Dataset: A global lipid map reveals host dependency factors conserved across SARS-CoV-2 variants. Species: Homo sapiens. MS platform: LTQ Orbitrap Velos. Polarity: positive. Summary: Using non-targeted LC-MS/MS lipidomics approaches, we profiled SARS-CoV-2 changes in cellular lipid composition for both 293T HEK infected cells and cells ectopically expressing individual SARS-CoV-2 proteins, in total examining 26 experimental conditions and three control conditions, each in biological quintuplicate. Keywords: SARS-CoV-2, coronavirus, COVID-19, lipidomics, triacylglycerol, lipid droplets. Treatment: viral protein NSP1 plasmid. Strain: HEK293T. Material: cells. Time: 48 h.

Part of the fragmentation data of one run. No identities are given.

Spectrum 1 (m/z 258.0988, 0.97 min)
very strong, above 50% of base peak: [258.0983]
weak, below 4%: [220.9311 243.2421 218.8918]

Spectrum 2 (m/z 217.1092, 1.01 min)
very strong, above 50% of base peak: [173.1433 199.1338 155.1393]
medium, 4-15%: [147.0851 157.9977 89.1084]
weak, below 4%: [119.1158]

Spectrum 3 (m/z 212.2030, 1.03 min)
very strong, above 50% of base peak: [72.1022 180.2302 179.0829]
strong, 15-50%: [152.1995 140.1374 90.1108]
medium, 4-15%: [169.1517 93.1298]

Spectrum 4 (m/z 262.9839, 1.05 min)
very strong, above 50% of base peak: [245.1553]
strong, 15-50%: [105.0745 141.1766 149.1269 221.1119 222.1473 167.2014 129.1398]
medium, 4-15%: [183.1915 119.1309 235.2616 189.2067 185.1574 137.1646 135.1112 201.1939]

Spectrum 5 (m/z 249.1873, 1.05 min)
very strong, above 50% of base peak: [161.1545 176.1068]
medium, 4-15%: [193.1716 118.1540 133.0983 230.9887 175.1578 160.1696 135.1088]

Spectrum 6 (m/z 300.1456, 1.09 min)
very strong, above 50% of base peak: [283.3448]
strong, 15-50%: [254.2264]
medium, 4-15%: [269.2023 268.1732 113.1091]

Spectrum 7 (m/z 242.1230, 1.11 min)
very strong, above 50% of base peak: [225.1886]
strong, 15-50%: [207.2270]
medium, 4-15%: [210.2294 196.2510 223.1995 224.0762 155.1791 157.1618 163.1754 205.0832 206.1278]
weak, below 4%: [125.0949]

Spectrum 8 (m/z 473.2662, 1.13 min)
very strong, above 50% of base peak: [357.4013 455.1240 417.2785]
strong, 15-50%: [388.0412 323.0505 385.3818 439.3485 386.7890 390.8683 456.4457 412.8366 392.0442 358.0889 197.0982]
medium, 4-15%: [181.0765 168.9938 161.1650 281.2396 415.2750]

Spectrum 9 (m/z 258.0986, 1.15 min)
very strong, above 50% of base peak: [258.0971]
weak, below 4%: [158.8054 147.8399]

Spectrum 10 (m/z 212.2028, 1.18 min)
very strong, above 50% of base peak: [72.0834 179.1406]
strong, 15-50%: [180.1019 149.9897 152.0768 194.2462 195.2113]
medium, 4-15%: [155.1258 141.1398 156.0853]

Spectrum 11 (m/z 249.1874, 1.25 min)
very strong, above 50% of base peak: [176.1353 161.1494]
strong, 15-50%: [160.0883]
medium, 4-15%: [133.0558 193.2195 163.0548]

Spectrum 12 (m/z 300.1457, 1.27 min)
very strong, above 50% of base peak: [283.3150]
strong, 15-50%: [199.1930 268.3341 241.0078 225.1184 117.0649 282.3146]
medium, 4-15%: [257.2806 281.1877 172.1428 264.2469 170.1746 185.2065 240.2924]
weak, below 4%: [218.1667]

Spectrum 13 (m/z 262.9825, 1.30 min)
very strong, above 50% of base peak: [245.3022]
strong, 15-50%: [221.0272 105.0484 179.1693 177.1147]
medium, 4-15%: [247.0592 175.1099 161.0968 121.1216]
weak, below 4%: [153.1097]

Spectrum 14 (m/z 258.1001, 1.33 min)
very strong, above 50% of base peak: [258.0966]
weak, below 4%: [194.8129 131.9194 122.0450 159.8968 103.1200 202.8524]

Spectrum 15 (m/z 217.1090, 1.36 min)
very strong, above 50% of base peak: [155.0556 173.0531 199.1878]
strong, 15-50%: [111.0989]
medium, 4-15%: [129.0196 158.0848 194.1037 198.2250]
weak, below 4%: [175.9949]

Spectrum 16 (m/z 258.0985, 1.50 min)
very strong, above 50% of base peak: [258.0971]
weak, below 4%: [158.8567 232.2166]

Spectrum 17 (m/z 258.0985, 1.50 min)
very strong, above 50% of base peak: [240.9308]
strong, 15-50%: [112.1087 76.0357]
medium, 4-15%: [106.0872]

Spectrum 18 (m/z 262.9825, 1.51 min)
very strong, above 50% of base peak: [245.3042 104.8836]
strong, 15-50%: [202.9259 149.1074 193.1008]
medium, 4-15%: [178.0130 183.0782]

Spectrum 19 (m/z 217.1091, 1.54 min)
very strong, above 50% of base peak: [173.1938 199.1180 155.0737]
strong, 15-50%: [111.0332]
medium, 4-15%: [143.0151 128.9612 157.0379 157.9443]

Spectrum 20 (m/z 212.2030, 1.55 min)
very strong, above 50% of base peak: [136.1810 122.1133 124.9674 153.1346]
strong, 15-50%: [58.0395 180.2343 141.1869]

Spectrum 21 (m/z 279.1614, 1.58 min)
very strong, above 50% of base peak: [220.9711]
strong, 15-50%: [244.0657 213.0755 119.8541 98.9755 203.2534]

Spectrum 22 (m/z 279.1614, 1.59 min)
very strong, above 50% of base peak: [205.1304]
strong, 15-50%: [149.1006 221.0677 177.2173 223.1976 261.2641]
medium, 4-15%: [207.1827 189.1627 109.1037 87.1011 153.1140 165.1110]
weak, below 4%: [241.0602 167.1324]

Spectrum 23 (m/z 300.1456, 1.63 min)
very strong, above 50% of base peak: [283.2253]
strong, 15-50%: [282.2961 127.1084 156.0952]
medium, 4-15%: [165.1930 218.9540 210.2294 265.1208 259.2026 271.2870 228.1806 188.0084 231.2731]
weak, below 4%: [155.1784 263.2688]

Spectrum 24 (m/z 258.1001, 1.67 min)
very strong, above 50% of base peak: [258.0969]
weak, below 4%: [113.8520 100.0020 108.9568 207.0280 200.7968 206.0427 130.0623]

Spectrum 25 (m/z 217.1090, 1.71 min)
very strong, above 50% of base peak: [199.1359 173.1391 155.1786]
medium, 4-15%: [158.0741 128.9553 59.0792 111.1029]
weak, below 4%: [98.9259]

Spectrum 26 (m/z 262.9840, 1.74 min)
very strong, above 50% of base peak: [245.3031 105.0536 221.9838]
strong, 15-50%: [207.2299 205.0832]
medium, 4-15%: [219.1846 165.8515 161.1233 167.1219]

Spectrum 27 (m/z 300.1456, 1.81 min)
very strong, above 50% of base peak: [282.3456 268.3060]
strong, 15-50%: [254.1683 239.8529 292.8091 200.0505 81.1043 143.1804 231.2621]
medium, 4-15%: [83.1046 273.1999 110.9939]
weak, below 4%: [232.8649]

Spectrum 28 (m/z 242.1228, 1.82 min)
very strong, above 50% of base peak: [224.2816 142.0352]
strong, 15-50%: [123.1673 171.1636 152.1530 207.2445]
medium, 4-15%: [181.9960 98.0096 183.0872]

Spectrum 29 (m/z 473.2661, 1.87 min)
very strong, above 50% of base peak: [391.0003 455.2424 320.8813 385.2718 394.1286]
strong, 15-50%: [239.0069 391.9019 397.2833 388.8802 377.1848 415.3534 388.2540]
medium, 4-15%: [230.9523 330.9244 376.0379 253.1268 445.1165 456.1945 164.9332 137.1075]

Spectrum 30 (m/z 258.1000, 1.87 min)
very strong, above 50% of base peak: [258.0970]
weak, below 4%: [181.0428 148.1765 150.1934]
